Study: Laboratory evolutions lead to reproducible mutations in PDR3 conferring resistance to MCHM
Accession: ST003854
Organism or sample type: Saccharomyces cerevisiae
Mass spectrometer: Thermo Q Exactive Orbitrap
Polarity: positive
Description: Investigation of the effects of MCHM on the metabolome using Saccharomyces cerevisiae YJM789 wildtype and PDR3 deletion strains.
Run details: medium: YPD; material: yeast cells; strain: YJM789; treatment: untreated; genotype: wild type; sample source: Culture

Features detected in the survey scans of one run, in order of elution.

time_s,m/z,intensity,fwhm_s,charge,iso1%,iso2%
201,331.518,1.6e6,4,3,38,-
201,102.039,9.6e5,8,-,-,-
201,419.883,5.0e5,4,3,69,-
201,568.617,4.9e5,3,3,79,-
201,453.555,4.4e5,3,-,-,-
201,480.240,2.2e5,3,-,-,-
201,193.504,2.2e5,10,-,-,-
201,571.611,2.0e5,4,-,-,-
201,215.486,1.8e5,5,-,-,-
201,238.166,1.8e5,4,-,-,-
201,182.994,1.5e5,13,-,-,-
202,90.508,1.0e6,13,-,-,-
202,730.014,6.2e5,4,3,98,-
202,222.463,4.4e5,4,-,-,-
202,480.908,4.1e5,5,3,116,-
202,209.624,3.0e5,4,-,-,-
202,195.621,2.8e5,5,-,-,-
203,242.617,1.9e6,6,2,19,-
203,329.834,1.7e6,5,3,42,-
203,357.513,1.2e6,5,3,51,-
203,162.437,1.0e6,6,-,-,-
203,315.486,8.6e5,4,3,36,-
203,365.696,6.4e5,5,2,38,-
203,358.525,6.4e5,6,3,66,-
203,494.246,4.2e5,4,-,-,-
203,229.148,3.1e5,4,-,-,-
203,535.765,2.8e5,3,-,-,-
203,348.837,2.5e5,5,-,-,-
203,462.540,2.4e5,10,3,78,-
203,472.725,1.9e5,3,-,-,-
203,176.014,1.7e5,35,-,-,-
203,586.274,1.7e5,5,-,-,-
203,143.598,1.6e5,4,-,-,-
203,280.680,1.6e5,5,-,-,-
203,166.991,1.4e5,39,-,-,-
204,244.133,1.5e6,4,3,35,-
204,328.174,1.2e6,5,3,60,-
204,166.114,8.9e5,5,-,-,-
204,473.237,6.3e5,5,3,102,-
204,491.757,5.5e5,4,-,-,-
